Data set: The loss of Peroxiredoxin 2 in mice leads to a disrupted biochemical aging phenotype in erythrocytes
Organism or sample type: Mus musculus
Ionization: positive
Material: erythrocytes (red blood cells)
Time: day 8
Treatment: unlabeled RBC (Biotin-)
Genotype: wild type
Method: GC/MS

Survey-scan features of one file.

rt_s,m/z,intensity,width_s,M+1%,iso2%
646,299.2,6.1e4,1,-,-
646,148.1,6.1e4,1,-,-
647,129.1,6.8e4,1,-,-
647,87.1,6.7e4,1,-,-
647,205.2,7.2e4,1,-,-
647,117.1,6.7e4,1,-,-
648,59.0,6.3e4,1,-,-
648,73.7,6.9e4,1,-,-
648,206.1,1.2e5,1,-,-
649,146.5,1.3e5,2,-,-
649,72.3,1.1e5,2,-,-
649,217.4,6.7e4,2,-,-
649,280.3,6.0e4,2,-,-
650,77.0,1.0e5,2,-,-
651,193.1,7.7e4,3,18,-
651,58.1,5.9e4,3,-,-
652,66.1,5.9e4,2,-,-
652,74.7,9.7e4,1,-,-
653,191.1,9.2e4,6,-,-
653,299.3,7.4e4,2,-,-
653,205.2,6.7e4,1,-,-
654,205.9,5.8e4,3,-,-
656,205.9,1.0e5,2,-,-
656,133.0,6.9e4,1,-,-
656,282.2,6.3e4,2,-,-
656,93.2,5.9e4,1,-,-
657,299.3,7.7e4,1,-,-
657,217.1,9.8e4,1,25,20
658,103.1,6.1e4,1,-,-
658,206.5,1.6e5,1,-,-
658,72.4,6.7e4,3,-,-
658,149.1,9.7e4,2,-,-
660,76.9,8.9e4,6,-,-
660,146.0,6.1e4,3,-,-
661,96.0,6.6e4,6,-,-
664,191.1,7.2e4,3,-,-
664,133.1,7.1e4,6,-,-
664,95.9,6.8e4,2,-,-
664,193.2,7.2e4,1,-,-
664,93.0,6.2e4,1,-,-
665,221.2,9.3e4,1,-,-
665,149.1,8.9e4,1,-,-
666,146.0,5.9e4,2,-,-
666,206.3,8.4e4,3,-,-
667,209.1,1.2e5,2,-,-
667,59.2,6.8e4,2,-,-
668,281.1,1.1e5,2,-,-
668,206.1,6.1e4,2,-,-
668,133.1,6.5e4,3,-,-
669,267.0,5.9e4,2,-,-
670,72.8,1.7e5,1,-,-
670,96.2,8.4e4,1,-,-
670,72.1,6.5e4,1,-,-
671,190.7,6.1e4,3,-,-
671,300.1,6.1e4,1,-,-
672,209.2,9.8e4,2,-,-
673,281.2,8.8e4,2,-,-
673,96.0,6.3e4,3,-,-
674,74.7,9.5e4,2,-,-
674,148.2,6.7e4,2,-,-
674,283.1,6.5e4,2,-,-
675,72.3,6.2e4,2,-,-
675,149.1,8.4e4,2,-,-
676,205.8,6.1e4,2,-,-
679,146.5,7.1e4,1,-,-
679,133.0,6.5e4,2,-,-
680,206.0,5.8e4,6,-,-
681,299.2,7.1e4,4,-,-
681,312.3,2.1e5,1,-,-
681,341.1,7.2e4,1,-,-
681,281.9,5.9e4,3,-,-
681,57.1,2.7e5,1,-,-
681,115.9,2.7e5,1,-,-
681,71.9,1.9e5,1,-,-
681,146.1,1.6e5,2,-,-
681,67.2,1.6e5,1,-,-
681,130.1,1.6e5,1,-,-
681,133.2,1.5e5,1,-,-
681,71.1,1.2e5,1,-,-
681,285.2,1.2e5,1,-,-
681,201.1,1.1e5,1,-,-
681,84.1,9.8e4,1,-,-
681,98.1,9.5e4,1,-,-
681,269.3,9.3e4,1,-,-
681,85.1,8.9e4,2,-,-
681,95.2,8.9e4,1,-,-
681,143.2,8.7e4,1,-,-
681,97.2,7.5e4,1,-,-
681,328.5,6.7e4,2,22,-
681,89.1,6.4e4,1,-,-
681,96.2,6.4e4,3,-,-
681,187.4,6.3e4,1,-,-
681,59.1,6.2e4,1,-,-
682,128.2,2.0e5,2,-,-
682,116.6,1.9e5,2,-,-
682,83.2,1.7e5,1,-,-
682,56.1,1.4e5,1,-,-
682,70.1,9.4e4,1,-,-
682,144.0,8.1e4,2,-,-
682,81.0,6.5e4,2,-,-
682,61.1,6.2e4,2,-,-
682,148.2,8.5e4,1,-,-
682,191.2,6.9e4,3,-,-
682,58.1,6.5e4,1,-,-
682,93.0,6.3e4,4,-,-
684,148.1,7.3e4,3,-,-
684,217.4,6.5e4,1,-,-
684,217.0,9.4e4,1,-,-
687,206.6,1.7e5,3,-,-
687,191.1,8.3e4,1,-,-
687,281.1,1.1e5,2,-,-
688,74.2,9.0e4,2,-,-
689,93.1,7.2e4,1,-,-
690,96.0,9.4e4,3,-,-
690,280.9,6.9e4,4,-,-
690,283.2,6.5e4,1,-,-
691,77.1,1.0e5,4,-,-
692,221.2,1.6e5,1,19,-
692,71.9,8.7e4,2,-,-
692,131.1,7.9e4,1,-,-
692,193.2,7.6e4,2,-,-
692,216.5,3.0e5,1,-,-
692,265.1,2.5e5,1,19,22
692,133.1,2.2e5,1,15,-
692,192.2,2.2e5,1,24,-
692,190.3,2.1e5,1,-,-
692,304.3,2.1e5,1,-,-
692,129.2,2.0e5,1,-,-
692,206.2,1.8e5,2,-,-
692,203.3,1.5e5,1,-,-
692,205.1,1.4e5,1,-,-
692,291.0,1.3e5,1,-,-
692,266.3,1.1e5,1,-,-
692,103.1,1.1e5,1,-,-
692,393.2,9.6e4,1,-,-
692,135.1,8.7e4,1,-,-
692,145.1,8.0e4,1,-,-
692,130.5,6.9e4,2,-,-
692,367.2,6.9e4,1,39,-
692,433.4,6.2e4,1,-,-
692,300.2,5.9e4,1,-,-
692,146.1,1.3e5,1,-,-
692,188.8,7.0e4,1,-,-
692,75.5,6.4e4,2,-,-
692,214.9,6.0e4,1,-,-
694,96.0,7.5e4,1,-,-
694,299.2,1.0e5,2,-,-
695,190.9,8.7e4,2,-,-
695,96.2,1.0e5,2,-,-
696,74.5,7.9e4,1,-,-
697,70.1,1.2e5,2,-,-
697,117.0,1.1e5,1,-,-
697,71.1,2.5e5,1,-,-
697,78.1,2.4e5,1,-,-
697,104.1,2.2e5,1,-,-
697,65.1,1.7e5,1,-,-
697,69.1,1.7e5,1,-,-
697,79.0,1.5e5,1,-,-
697,119.1,1.4e5,1,-,-
697,56.2,1.1e5,1,-,-
697,273.4,1.0e5,2,-,-
697,209.1,1.0e5,5,-,-
697,85.2,9.1e4,1,-,-
697,116.1,8.1e4,1,-,-
697,118.0,7.0e4,1,-,-
697,148.1,6.8e4,1,-,-
697,149.0,6.6e4,2,-,-
697,54.1,6.3e4,2,-,-
697,74.1,6.2e4,2,-,-
697,77.1,1.7e5,1,-,-
697,75.2,1.4e5,1,-,-
697,103.1,1.3e5,1,-,-
697,134.2,1.2e5,1,-,-
697,72.2,9.1e4,2,-,-
697,89.2,8.1e4,1,-,-
697,106.2,8.0e4,1,-,-
697,193.1,6.2e4,3,-,-
697,299.2,1.2e5,4,34,-
697,81.3,6.0e4,2,-,-
698,280.8,9.0e4,1,-,-
699,146.6,6.6e4,1,-,-
701,149.1,7.5e4,1,-,-
703,221.2,1.1e5,1,-,-
704,95.2,6.3e4,1,-,-
705,146.6,9.7e4,3,-,-
706,95.9,6.5e4,4,-,-
706,93.1,6.7e4,3,-,-
706,148.1,7.8e4,2,-,-
706,299.2,1.3e5,3,-,-
706,117.0,6.1e4,1,-,-
707,93.1,8.6e4,3,-,-
707,72.1,6.3e4,3,-,-
708,282.1,6.8e4,1,-,-
708,209.2,7.5e4,5,-,-
708,74.2,8.5e4,2,-,-
709,327.3,1.9e5,1,28,-
709,57.2,6.3e4,1,-,-
709,55.0,6.1e4,2,-,-
710,146.6,7.1e4,2,-,-
710,96.1,9.6e4,2,-,-
710,210.9,7.2e4,1,-,-
711,91.2,6.2e4,1,-,-
711,193.1,6.1e4,1,-,-
711,142.3,6.0e4,2,-,-
713,206.3,9.7e4,2,-,-
713,221.1,7.8e4,2,-,-
713,96.2,6.2e4,2,-,-
715,298.4,7.6e4,2,-,-
715,298.1,1.8e5,2,-,-
715,315.1,1.7e5,1,28,-
715,227.1,1.2e5,1,-,-
715,369.0,8.5e4,1,-,-
715,55.1,7.2e4,2,-,-
715,193.1,6.8e4,1,-,-
715,297.1,2.7e5,1,-,-
715,217.1,1.6e5,1,15,-
715,72.3,1.6e5,2,-,-
715,387.2,1.5e5,1,19,23
715,209.2,1.3e5,2,-,-
715,133.1,1.2e5,1,-,-
715,225.2,1.1e5,1,-,-
715,314.0,7.7e4,1,-,-
715,210.3,7.6e4,2,-,-
715,76.0,7.1e4,1,-,-
715,132.4,6.9e4,1,-,-
715,192.1,6.5e4,1,-,-
715,148.2,6.4e4,5,-,-
715,243.0,6.0e4,3,-,-
715,271.1,5.9e4,2,-,-
716,206.3,1.2e5,1,-,-
716,265.2,6.9e4,1,-,-
716,341.1,6.2e4,2,38,-
717,57.2,7.1e4,2,-,-
717,56.1,1.3e5,1,-,-
717,267.0,6.1e4,4,-,-
719,146.7,1.8e5,2,-,-
720,221.1,9.2e4,2,-,-
720,317.2,7.5e4,1,-,-
720,429.2,6.3e4,1,-,-
720,205.0,6.1e4,5,-,-
720,227.1,2.2e5,1,18,-
720,191.1,2.1e5,2,-,-
720,243.2,1.6e5,1,-,-
720,270.3,8.0e4,1,-,-
720,369.1,7.5e4,1,34,28
720,242.2,7.3e4,1,-,-
720,255.2,6.6e4,1,-,-
721,342.3,2.4e5,1,32,18
721,315.1,2.2e5,1,33,12
721,217.1,1.6e5,1,-,-
721,129.0,1.5e5,2,-,-
721,204.2,1.2e5,2,-,-
721,133.1,1.2e5,2,-,-
721,226.1,8.8e4,2,-,-
721,131.1,7.9e4,2,-,-
721,398.1,7.9e4,2,-,-
721,210.3,6.6e4,2,-,-
721,146.2,9.2e4,2,-,-
721,156.1,6.2e4,2,-,-
722,72.5,2.9e5,1,-,-
722,81.1,1.2e5,2,-,-
722,68.0,8.1e4,3,-,-
722,149.2,6.9e4,3,-,-
722,337.5,6.7e4,2,-,-
722,80.1,6.2e4,3,-,-
722,54.1,7.5e4,1,-,-
722,337.2,6.6e4,2,-,-
723,67.0,1.0e5,1,-,-
723,109.2,7.6e4,1,-,-
723,193.1,6.6e4,3,20,-
723,74.2,2.2e5,1,-,-
723,69.1,1.8e5,1,-,-
723,145.1,1.6e5,1,-,-
723,67.2,1.4e5,2,-,-
723,203.2,9.3e4,1,-,-
723,82.3,9.0e4,1,-,-
723,97.2,8.8e4,1,-,-
723,93.1,8.6e4,3,-,-
723,79.1,8.5e4,3,-,-
723,56.1,7.4e4,3,-,-
723,264.5,6.4e4,1,-,-
724,116.4,1.8e5,1,-,-
724,96.1,1.6e5,2,-,-
724,95.2,1.2e5,3,-,-
724,209.1,1.2e5,2,-,-
724,83.1,1.1e5,2,-,-
724,132.1,9.6e4,1,-,-
724,82.0,9.5e4,2,-,-
724,121.0,7.5e4,2,-,-
724,135.0,6.8e4,1,-,-
724,69.9,6.3e4,2,-,-
724,148.2,9.0e4,3,-,-
725,146.5,9.4e4,2,-,-
725,217.2,8.2e4,4,-,-
727,72.5,1.8e5,2,-,-
729,73.9,2.0e5,3,-,-
729,130.1,1.3e5,1,-,-
729,71.0,9.4e4,3,-,-
729,95.2,8.4e4,2,-,-
729,340.1,7.0e4,2,-,-
729,204.2,7.0e4,2,-,-
729,221.2,6.2e4,3,-,-
729,131.0,2.8e5,1,-,-
729,69.1,2.1e5,1,-,-
729,133.1,2.0e5,1,19,19
729,57.1,2.0e5,2,-,-
729,201.2,1.0e5,1,-,-
729,98.1,8.2e4,1,-,-
729,97.1,7.8e4,2,-,-
729,81.1,7.7e4,2,-,-
729,56.2,6.9e4,1,-,-
729,103.1,6.1e4,1,-,-
729,313.3,6.0e4,1,-,-
729,61.0,5.8e4,1,-,-
729,99.1,5.8e4,1,-,-
729,158.9,5.8e4,1,-,-
729,57.2,1.8e5,2,-,-
729,72.0,1.3e5,2,-,-
729,67.1,7.6e4,1,-,-
729,96.3,7.5e4,2,-,-
729,94.7,6.2e4,2,-,-
729,356.1,6.0e4,1,29,-
730,217.2,9.7e4,1,-,-
730,96.0,6.4e4,4,-,-
730,281.2,1.2e5,3,-,-
731,77.0,7.3e4,2,-,-
731,170.2,2.1e5,1,-,-
731,187.2,7.7e4,1,-,-
731,158.0,6.7e4,1,-,-
731,158.9,6.6e4,2,-,-
731,72.5,2.9e5,2,-,-
731,142.2,2.7e5,1,-,-
731,86.1,2.6e5,1,-,-
731,145.2,2.4e5,1,-,-
731,173.2,2.3e5,1,-,-
731,117.1,2.2e5,1,-,-
731,157.2,1.8e5,1,-,-
731,154.3,1.8e5,1,-,-
731,214.3,1.7e5,1,-,-
731,129.0,1.7e5,1,-,-
731,146.1,1.6e5,1,-,-
731,59.1,1.6e5,1,-,-
731,115.1,1.6e5,1,-,-
731,128.1,1.5e5,1,-,-
731,201.2,1.5e5,1,-,-
731,100.2,1.3e5,1,-,-
731,155.2,1.1e5,1,-,-
731,130.1,1.0e5,1,-,-
731,171.1,9.5e4,1,-,-
731,92.9,8.6e4,2,-,-
731,215.3,8.5e4,1,-,-
731,84.1,7.7e4,1,-,-
731,202.2,7.4e4,1,-,-
731,99.7,7.0e4,2,-,-
731,186.1,5.8e4,1,-,-
732,200.2,9.7e4,2,-,-
732,115.4,9.6e4,2,-,-
733,76.1,8.9e4,1,-,-
734,217.1,1.2e5,3,-,-
734,341.1,6.0e4,3,-,-
734,221.1,1.1e5,1,-,-
734,191.1,1.2e5,2,-,-
734,149.1,6.4e4,1,-,-
735,217.4,7.2e4,1,-,-
735,209.1,9.1e4,5,-,-
737,146.4,9.4e4,1,-,-
737,133.0,8.3e4,3,-,-
738,281.1,1.2e5,5,-,-
738,72.0,6.9e4,2,-,-
740,95.0,7.1e4,1,-,-
741,72.2,7.0e4,2,-,-
741,217.1,7.0e4,2,-,-
741,204.2,1.1e5,1,-,-
741,74.2,8.3e4,2,-,-
742,290.2,8.5e4,1,-,-
744,191.1,9.8e4,7,-,-
744,206.7,2.4e5,1,-,-
744,101.2,7.6e4,1,-,-
744,134.1,1.5e5,1,-,-
744,77.0,1.2e5,2,-,-
744,96.0,1.2e5,3,-,-
744,128.9,7.5e4,1,-,-
744,89.7,6.4e4,1,-,-
744,116.2,6.2e4,2,-,-
744,105.1,2.7e5,1,-,-
744,90.2,2.1e5,2,-,-
744,104.1,1.9e5,2,-,-
744,69.2,1.5e5,1,-,-
744,85.2,1.1e5,1,-,-
744,56.2,1.0e5,2,-,-
744,77.2,9.8e4,2,-,-
744,79.1,8.9e4,1,-,-
744,67.1,7.9e4,1,-,-
744,64.8,7.8e4,1,-,-
744,117.1,7.6e4,1,-,-
744,301.2,6.6e4,1,-,-
744,83.1,6.5e4,1,-,-
744,97.1,5.9e4,1,-,-
745,78.1,1.5e5,1,-,-
745,119.1,1.2e5,1,-,-
